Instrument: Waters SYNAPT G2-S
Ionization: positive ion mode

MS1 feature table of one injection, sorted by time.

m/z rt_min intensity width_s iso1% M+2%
175.149 2.94 1.0e4 17 - -
129.067 2.94 6.6e3 17 - -
133.102 2.94 6.3e3 17 - -
109.065 2.94 6.1e3 20 - -
163.076 2.94 4.8e3 17 - -
161.058 2.94 4.4e3 20 - -
111.081 2.94 3.3e3 12 - -
119.086 2.94 3.3e3 69 - -
265.119 2.94 3.1e3 15 - -
235.095 2.94 2.4e3 20 - -
399.125 2.99 3.3e4 15 - -
239.089 2.99 1.9e4 20 - -
223.094 2.99 1.3e4 15 - -
227.126 2.99 1.0e4 20 - -
321.149 2.99 9.8e3 24 - -
311.183 2.99 4.7e3 15 - -
425.140 2.99 4.3e3 20 - -
471.219 2.99 3.6e3 32 - -
120.081 2.99 2.7e3 28 - -
316.212 3.07 5.9e3 17 - -
412.266 3.07 4.9e3 28 - -
151.076 3.07 4.1e3 20 - -
304.155 3.13 1.3e4 32 - -
291.132 3.21 1.7e4 12 - -
269.149 3.21 1.1e4 12 - -
449.176 3.21 7.3e3 16 - -
177.091 3.21 5.3e3 16 - -
689.107 3.21 5.2e3 13 - -
107.050 3.21 3.1e3 21 - -
304.212 3.27 7.6e4 20 - -
463.157 3.27 1.2e4 16 20 -
247.133 3.27 5.5e3 16 - -
284.186 3.35 9.5e4 12 - -
345.152 3.35 1.1e4 15 - -
473.198 3.35 9.5e3 23 - -
387.162 3.35 6.5e3 20 14 -
267.121 3.35 5.4e3 25 - -
287.146 3.35 3.4e3 32 - -
273.167 3.35 2.6e3 20 - -
385.146 3.41 2.9e4 16 16 -
203.071 3.41 6.8e3 16 - -
209.116 3.41 5.6e3 28 - -
396.168 3.41 5.2e3 20 - -
269.136 3.41 4.8e3 28 - -
346.222 3.41 3.8e3 23 - -
407.130 3.41 3.0e3 33 - -
221.079 3.46 2.2e4 15 - -
181.086 3.46 2.1e4 28 - -
135.081 3.46 1.3e4 15 - -
843.874 3.46 8.5e3 15 - -
237.043 3.46 7.9e3 28 - -
674.900 3.46 5.2e3 15 - -
675.099 3.46 4.6e3 15 - -
843.123 3.46 4.4e3 12 - -
675.302 3.46 4.4e3 12 - -
163.075 3.46 4.1e3 15 - -
469.179 3.46 2.8e3 23 - -
429.186 3.46 2.8e3 28 - -
413.266 3.46 2.5e3 108 - -
253.180 3.46 2.4e3 20 - -
225.110 3.54 1.1e4 16 13 -
462.233 3.54 1.0e4 16 27 -
425.141 3.54 3.2e3 16 - -
698.307 3.54 2.5e3 13 - -
698.106 3.54 2.4e3 13 - -
332.243 3.60 4.8e4 16 17 -
115.055 3.60 1.1e4 21 - -
367.136 3.60 4.3e3 20 24 -
359.132 3.68 6.3e3 21 - -
304.158 3.68 5.6e3 16 - -
191.143 3.68 3.6e3 16 - -
483.147 3.74 1.7e4 20 18 -
302.196 3.74 1.6e4 20 17 -
267.121 3.74 8.4e3 25 - -
421.147 3.74 7.4e3 16 - -
363.144 3.74 4.1e3 16 - -
130.066 3.74 3.9e3 20 - -
159.117 3.74 3.4e3 16 19 -
471.218 3.74 2.9e3 16 - -
249.112 3.74 2.7e3 25 - -
307.115 3.74 2.5e3 16 - -
383.131 3.82 5.0e4 15 18 -
273.076 3.82 3.8e4 16 - -
326.197 3.82 6.9e3 20 23 -
313.162 3.82 4.6e3 20 - -
183.102 3.82 4.6e3 23 - -
207.101 3.82 4.5e3 20 - -
387.162 3.82 4.2e3 15 - -
343.138 3.82 4.1e3 12 - -
103.055 3.82 3.9e3 23 - -
167.107 3.82 3.2e3 15 - -
269.136 3.82 2.9e3 25 - -
153.019 3.82 2.9e3 25 - -
295.188 3.82 2.7e3 12 - -
271.152 3.82 2.6e3 36 - -
449.141 3.88 1.9e4 20 - -
233.117 3.88 7.8e3 16 - -
185.115 3.88 7.6e3 16 - -
265.105 3.88 5.5e3 33 11 -
425.144 3.88 5.3e3 16 25 -
481.131 3.88 3.9e3 16 - -
407.134 3.88 2.8e3 15 - -
251.127 3.88 2.8e3 16 - -
137.060 3.88 2.7e3 20 - -
215.107 3.88 2.5e3 28 - -
274.201 3.93 9.4e3 16 - -
454.208 3.93 6.2e3 12 - -
425.178 3.93 4.4e3 23 - -
191.144 3.93 2.6e3 15 - -
421.147 4.01 1.1e4 16 - -
217.033 4.01 8.8e3 25 - -
303.170 4.01 4.4e3 53 - -
159.117 4.01 3.3e3 20 - -
435.125 4.15 3.6e3 16 - -
358.223 4.15 3.4e3 13 - -
351.142 4.15 2.4e3 20 - -
473.200 4.21 2.8e3 20 21 -
130.066 4.29 6.2e4 20 - -
409.147 4.29 3.8e3 15 - -
293.147 4.35 5.7e5 12 12 2
271.166 4.35 2.7e5 12 - -
130.051 4.35 5.0e4 12 - -
147.077 4.35 2.6e4 12 - -
129.067 4.35 2.5e4 12 - -
125.097 4.35 1.8e4 12 - -
315.129 4.35 9.2e3 17 - -
253.155 4.35 8.4e3 20 - -
267.121 4.35 5.0e3 17 - -
185.024 4.35 4.6e3 20 - -
273.170 4.35 4.2e3 15 - -
155.060 4.35 2.5e3 17 - -
369.152 4.40 1.7e6 12 15 2
311.149 4.40 2.3e5 12 15 -
715.313 4.40 1.7e5 32 32 -
731.279 4.40 1.6e5 32 30 8
265.144 4.40 5.7e4 12 - -
135.118 4.40 5.3e4 12 11 -
385.125 4.40 5.3e4 12 - -
107.086 4.40 3.7e4 12 - -
153.128 4.40 3.2e4 25 - -
247.133 4.40 2.9e4 12 16 -
283.154 4.40 2.5e4 25 - -
193.121 4.40 2.4e4 15 11 -
275.128 4.40 2.1e4 15 - -
184.057 4.40 1.0e4 17 22 -
231.138 4.40 9.6e3 20 - -
400.081 4.40 8.3e3 32 - -
118.066 4.40 8.0e3 15 - -
737.295 4.40 7.8e3 32 - -
105.070 4.40 7.7e3 15 - -
249.149 4.40 7.2e3 23 - -
123.081 4.40 7.0e3 23 - -
272.073 4.40 6.8e3 32 - -
219.138 4.40 5.8e3 15 - -
141.019 4.40 5.7e3 23 - -
163.112 4.40 5.5e3 20 - -
201.128 4.40 5.4e3 28 - -
223.133 4.40 5.2e3 15 - -
165.128 4.40 5.2e3 20 - -
199.076 4.40 5.1e3 28 - -
328.212 4.40 4.9e3 15 22 -
387.126 4.40 4.8e3 32 - -
205.123 4.40 4.7e3 15 - -
171.081 4.40 4.6e3 28 - -
159.117 4.40 4.5e3 15 - -
145.102 4.40 4.3e3 15 - -
147.118 4.40 4.2e3 15 - -
143.086 4.40 4.1e3 20 - -
431.123 4.40 4.0e3 17 - -
119.086 4.40 3.7e3 15 - -
211.112 4.40 3.6e3 32 - -
177.128 4.40 3.5e3 20 - -
133.102 4.40 3.2e3 15 - -
128.063 4.40 3.1e3 20 - -
199.021 4.40 3.0e3 23 - -
131.086 4.40 3.0e3 15 - -
132.082 4.40 2.9e3 20 - -
193.565 4.40 2.6e3 28 - -
187.112 4.40 2.6e3 23 - -
460.112 4.40 2.6e3 32 - -
235.097 4.40 2.4e3 25 - -
429.173 4.48 2.4e4 17 - -
253.142 4.48 4.0e3 23 - -
149.133 4.48 3.2e3 23 - -
223.074 4.54 3.7e3 16 - -
333.130 4.62 5.7e3 28 - -
235.133 4.62 4.1e3 28 - -
445.148 4.62 4.0e3 28 - -
369.152 4.68 3.0e5 13 15 -
311.149 4.68 2.2e4 13 - -
193.062 4.68 1.6e4 13 - -
385.123 4.68 1.4e4 13 - -
293.138 4.68 1.3e4 16 - -
391.133 4.68 1.0e4 13 19 -
286.201 4.68 8.9e3 20 15 -
135.117 4.68 8.7e3 13 - -
330.227 4.68 8.0e3 16 - -
184.057 4.68 7.9e3 13 - -
265.143 4.68 7.2e3 16 - -
247.133 4.68 5.2e3 13 - -
